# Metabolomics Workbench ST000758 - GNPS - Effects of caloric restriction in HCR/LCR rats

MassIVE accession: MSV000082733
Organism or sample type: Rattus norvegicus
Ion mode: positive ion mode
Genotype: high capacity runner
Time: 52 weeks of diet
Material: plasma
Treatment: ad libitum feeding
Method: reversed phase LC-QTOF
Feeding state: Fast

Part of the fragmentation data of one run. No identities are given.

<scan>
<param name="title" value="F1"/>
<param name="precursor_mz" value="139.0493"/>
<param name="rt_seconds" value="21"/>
<mass_to_charge>66.0314 68.0478 80.9441 93.0398 95.0544 97.0357 121.0325</mass_to_charge>
<h>14 3 53 52 13 3 100</h>
</scan>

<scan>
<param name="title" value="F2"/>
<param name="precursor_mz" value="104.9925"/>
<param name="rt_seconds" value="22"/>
<mass_to_charge>58.0667 59.0715 60.0823 61.0864 64.0180 104.9938</mass_to_charge>
<h>4 6 9 11 100 36</h>
</scan>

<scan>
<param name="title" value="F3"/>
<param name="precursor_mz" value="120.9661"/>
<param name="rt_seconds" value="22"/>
<mass_to_charge>61.0424 61.0681 79.0748 79.9917 103.1145 120.9662</mass_to_charge>
<h>98 46 5 45 7 100</h>
</scan>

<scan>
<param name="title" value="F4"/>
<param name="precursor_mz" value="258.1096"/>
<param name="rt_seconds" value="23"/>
<mass_to_charge>60.0863 67.0572 71.0730 86.0966 86.1077 93.9492 98.9862 104.1091 114.8907 125.0021 134.0259 135.0056 136.9377 137.9428 140.0727 148.9380 149.9448 160.0328 161.0956 166.0630 167.9530 167.9592 176.0086 176.0235 176.0422 176.0668 184.0737 187.1454 217.0844 240.1042 240.1342 258.1134</mass_to_charge>
<h>2 2 2 3 2 4 4 27 5 18 2 3 3 2 8 5 1 5 5 2 3 2 32 5 14 100 9 1 3 6 3 81</h>
</scan>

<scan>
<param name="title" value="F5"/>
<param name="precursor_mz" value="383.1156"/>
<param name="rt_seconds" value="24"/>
<mass_to_charge>112.8954 120.9665 136.9406 186.9954 202.9690 218.9433 262.9923 284.9730 300.9470</mass_to_charge>
<h>1 13 100 1 36 61 1 49 69</h>
</scan>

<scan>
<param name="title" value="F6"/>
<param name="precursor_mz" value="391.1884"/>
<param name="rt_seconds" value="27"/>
<mass_to_charge>71.0902 112.8962 121.0033 121.0295 136.9383 144.9269 149.0237 150.9844 164.9902 167.0365 195.0637 210.8769 211.0112 218.9454 223.0492 226.9835 226.9930 227.1826 278.0752 279.1565 292.8768 293.0673 293.0916 308.9394 309.0928 309.1197 309.1585 309.2690 330.9966 331.0744 331.1199 355.2639 356.2654 373.1879 373.2781 391.1889</mass_to_charge>
<h>1 15 2 1 5 3 16 1 2 3 2 2 1 1 2 2 1 1 1 2 19 1 1 2 2 2 1 1 1 3 3 5 1 1 4 100</h>
</scan>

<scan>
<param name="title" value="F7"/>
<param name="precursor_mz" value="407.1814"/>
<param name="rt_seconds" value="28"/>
<mass_to_charge>94.9293 106.0726 112.8939 114.8924 116.9880 136.9387 136.9759 144.9256 160.9002 180.9655 210.8696 226.9912 234.9140 287.1035 307.2313 308.8484 308.9306 309.1419 309.1734 311.1931 324.9018 325.0357 325.0873 325.1098 325.1796 329.2081 347.0670 347.0934 347.1486 347.2191 353.2526 371.2402 389.1958 389.2640 390.1848 407.1811</mass_to_charge>
<h>2 2 5 2 2 6 5 3 3 3 2 3 2 2 3 13 7 4 2 3 4 4 8 4 6 3 1 3 3 6 4 1 3 4 4 100</h>
</scan>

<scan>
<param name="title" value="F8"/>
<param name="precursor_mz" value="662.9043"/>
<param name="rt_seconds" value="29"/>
<mass_to_charge>136.9377 138.9352 144.9264 302.9526 316.9231 324.9091 340.8850 341.0004 410.1624 423.7733 425.1359 426.1431 464.9389 565.0212 602.8713 602.9953 603.1139</mass_to_charge>
<h>4 5 2 2 2 2 4 4 1 4 100 7 6 5 11 13 3</h>
</scan>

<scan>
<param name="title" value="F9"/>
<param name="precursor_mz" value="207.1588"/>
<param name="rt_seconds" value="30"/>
<mass_to_charge>59.0509 59.0595 73.0679 91.0508 107.0548 107.0840 131.1086 147.0803 149.0975 166.0840 189.1344 190.0765</mass_to_charge>
<h>21 5 100 17 3 9 44 15 4 4 16 25</h>
</scan>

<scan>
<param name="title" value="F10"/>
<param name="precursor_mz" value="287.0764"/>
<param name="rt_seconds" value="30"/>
<mass_to_charge>78.9556 88.1133 94.9294 97.0296 120.9619 122.9227 122.9623 136.9386 144.9279 201.0853 204.9692 227.1163 242.9638 252.2092 255.1178 270.2780</mass_to_charge>
<h>33 12 9 3 20 3 20 22 22 20 56 37 100 5 34 30</h>
</scan>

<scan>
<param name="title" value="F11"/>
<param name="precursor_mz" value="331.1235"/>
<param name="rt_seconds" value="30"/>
<mass_to_charge>55.0652 67.0562 84.0926 91.0540 104.9929 108.0855 112.0841 112.8954 122.1076 148.1202 150.1315 150.9697 152.1145 155.1084 156.1114 162.1345 166.9531 171.1031 178.0801 180.1459 232.2155 242.1997 249.1534 271.1025 271.1533 278.2174 289.1157 296.2293 314.1443 314.2368 331.1235</mass_to_charge>
<h>2 1 1 2 100 1 1 1 2 4 2 3 2 3 2 2 6 1 1 2 2 3 2 97 3 14 3 15 6 3 60</h>
</scan>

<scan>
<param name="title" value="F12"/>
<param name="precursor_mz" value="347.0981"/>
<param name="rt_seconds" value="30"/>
<mass_to_charge>112.8987 120.9666 121.0620 121.1008 133.1017 161.1028 166.9479 182.9648 197.0683 265.1227 287.0766 311.2029 329.2078 347.0980</mass_to_charge>
<h>1 100 2 2 2 2 1 1 1 1 85 2 4 32</h>
</scan>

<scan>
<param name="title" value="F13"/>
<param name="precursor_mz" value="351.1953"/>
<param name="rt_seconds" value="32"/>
<mass_to_charge>55.0533 81.0707 96.9202 104.9925 124.9232 135.0276 170.8529 175.0587 186.9952 187.0072 197.1343 253.1795 268.9989 269.1167 269.1502 291.0686 293.1702 315.2065 316.2134 321.1516 333.1885 333.2072 351.1975</mass_to_charge>
<h>1 1 1 2 2 2 1 2 4 1 2 3 10 1 3 1 2 4 2 1 2 7 100</h>
</scan>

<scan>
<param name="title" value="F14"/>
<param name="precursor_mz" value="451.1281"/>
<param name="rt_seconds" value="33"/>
<mass_to_charge>112.8958 135.0686 144.9288 331.1337 389.1564 391.1427 391.1957 434.1493</mass_to_charge>
<h>11 25 13 78 42 21 63 100</h>
</scan>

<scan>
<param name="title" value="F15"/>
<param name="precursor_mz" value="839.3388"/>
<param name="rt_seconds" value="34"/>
<mass_to_charge>425.1357 453.1659 839.3381</mass_to_charge>
<h>31 100 10</h>
</scan>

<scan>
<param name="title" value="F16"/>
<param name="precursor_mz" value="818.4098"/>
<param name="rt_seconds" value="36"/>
<mass_to_charge>105.0691 119.0851 135.0798 267.1220 281.1365 295.1159 387.1790 397.1993 404.2057 415.2104 432.2369 818.4083</mass_to_charge>
<h>1 11 3 2 6 1 26 1 16 100 51 21</h>
</scan>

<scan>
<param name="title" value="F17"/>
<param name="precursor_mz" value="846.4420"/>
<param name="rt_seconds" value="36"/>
<mass_to_charge>119.0855 135.0800 281.1380 295.1168 397.1998 413.8844 415.2101 432.2368 846.4390</mass_to_charge>
<h>12 4 9 2 2 1 100 42 16</h>
</scan>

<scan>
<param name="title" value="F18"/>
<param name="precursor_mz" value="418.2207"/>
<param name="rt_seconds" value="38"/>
<mass_to_charge>92.0639 107.0840 116.0630 117.0733 118.0726 119.0859 120.0899 121.0946 122.0429 122.0964 133.0618 134.0611 135.0776 136.0830 137.0819 138.0851 159.1161 187.1132 267.1151 283.1351 284.1572 298.1259 383.2110 383.3293 401.1820 401.1974 401.2356 401.3371 401.3492 418.2199</mass_to_charge>
<h>4 1 1 1 2 70 48 20 1 5 1 2 3 7 2 1 2 2 3 2 1 2 2 1 2 1 5 5 2 100</h>
</scan>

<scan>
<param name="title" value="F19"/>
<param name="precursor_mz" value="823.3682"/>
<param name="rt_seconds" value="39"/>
<mass_to_charge>409.1616 437.1924 453.1662 823.3690</mass_to_charge>
<h>16 100 7 25</h>
</scan>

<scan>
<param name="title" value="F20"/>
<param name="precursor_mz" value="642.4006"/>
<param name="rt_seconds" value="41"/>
<mass_to_charge>119.0840 135.0804 225.1925 227.2027 228.1620 228.1977 228.2303 228.2665 281.1359 415.2107 415.2318 432.2230 432.2450 438.2161 453.1730 456.1718 642.3938</mass_to_charge>
<h>38 13 8 3 5 22 11 5 6 100 18 11 19 8 15 12 69</h>
</scan>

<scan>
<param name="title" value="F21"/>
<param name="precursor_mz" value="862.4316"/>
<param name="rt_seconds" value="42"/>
<mass_to_charge>119.0873 133.0657 135.0787 279.1267 281.1371 297.1310 413.1961 415.2125 416.2138 430.2413 431.2050 432.2392 433.2504 446.2473 446.2558 447.2575 448.1772 448.1926 448.2151 448.2364 453.1772 454.1605 862.4293</mass_to_charge>
<h>12 3 1 3 5 21 2 100 4 3 29 73 3 3 2 5 2 8 3 19 10 4 45</h>
</scan>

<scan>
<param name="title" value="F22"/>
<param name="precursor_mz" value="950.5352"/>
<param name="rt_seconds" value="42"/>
<mass_to_charge>184.0717 415.2442 437.1910 438.1968 451.1742 453.1647 453.2090 454.1696 475.1525 476.1574 500.3251 518.3189 519.1917 519.2229 534.1526 535.1382 535.1633 535.3178 536.1597 536.1907 536.2214 536.2431 536.2652 536.3359 654.4182 868.3831 890.3483 890.3699 890.3892 950.5471</mass_to_charge>
<h>3 2 3 3 1 74 3 82 3 4 2 79 2 5 1 2 13 1 13 12 4 4 3 100 3 9 11 3 14 9</h>
</scan>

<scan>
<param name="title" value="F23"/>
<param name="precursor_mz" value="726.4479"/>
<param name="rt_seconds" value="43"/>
<mass_to_charge>119.0858 135.0802 277.2166 281.1395 295.1166 295.2274 397.1985 415.2105 432.2375 437.2010 453.1657 454.1684 456.1674 726.4545</mass_to_charge>
<h>14 4 2 6 1 4 2 100 45 2 4 4 1 7</h>
</scan>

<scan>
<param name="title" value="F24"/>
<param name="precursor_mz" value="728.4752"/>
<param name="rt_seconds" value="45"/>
<mass_to_charge>119.0853 135.0798 279.2306 281.1372 295.1177 397.1978 415.2113 416.2120 417.2165 432.2371 728.4815</mass_to_charge>
<h>14 4 1 7 1 1 100 2 2 34 1</h>
</scan>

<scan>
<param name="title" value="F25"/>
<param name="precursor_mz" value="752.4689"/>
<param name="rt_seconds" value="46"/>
<mass_to_charge>119.0855 135.0809 281.1382 295.1154 303.2293 397.2046 415.2115 432.2367 437.1934 438.1991 752.4716</mass_to_charge>
<h>11 3 6 1 2 1 100 31 1 2 4</h>
</scan>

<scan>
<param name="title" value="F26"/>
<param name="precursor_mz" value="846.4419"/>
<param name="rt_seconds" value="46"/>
<mass_to_charge>119.0860 135.0800 281.1382 295.1174 397.2002 415.2110 432.2374 846.4395</mass_to_charge>
<h>10 3 7 2 2 100 32 11</h>
</scan>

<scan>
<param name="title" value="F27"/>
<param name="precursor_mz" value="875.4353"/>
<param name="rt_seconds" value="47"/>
<mass_to_charge>119.0852 133.0661 135.0827 415.2133 416.2140 433.2446 442.8580 443.2043 443.2139 443.2427 444.1950 444.2152 444.2447 453.1758 455.1898 458.8012 460.1944 460.2412 460.2519 460.2703 461.1758 461.2253 461.2733 741.2815 771.4195 776.3802 813.3359 813.3635 815.3802</mass_to_charge>
<h>16 3 3 41 32 6 7 4 11 5 10 32 5 100 5 5 3 17 11 42 7 5 99 7 2 4 21 16 7</h>
</scan>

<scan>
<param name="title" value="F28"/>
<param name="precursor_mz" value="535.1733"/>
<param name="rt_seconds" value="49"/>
<mass_to_charge>119.0847 303.1119 416.2122 437.1928 453.1682 475.1463 533.5979</mass_to_charge>
<h>1 1 2 11 100 16 1</h>
</scan>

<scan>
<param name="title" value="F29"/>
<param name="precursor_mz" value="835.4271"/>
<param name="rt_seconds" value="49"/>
<mass_to_charge>287.1451 419.8687 420.1840 420.2239 421.2195 421.2788 437.1900 439.2304 453.1657 467.1686 467.1869 515.1896 773.3789 775.4061 835.4197</mass_to_charge>
<h>3 2 2 3 100 2 10 5 5 1 2 3 1 5 47</h>
</scan>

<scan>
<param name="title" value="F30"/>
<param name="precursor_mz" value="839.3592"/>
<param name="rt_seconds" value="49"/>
<mass_to_charge>416.2159 424.1588 425.1435 425.2291 437.1914 453.1653 454.1684 455.1727 839.3474</mass_to_charge>
<h>1 2 54 2 3 100 2 4 21</h>
</scan>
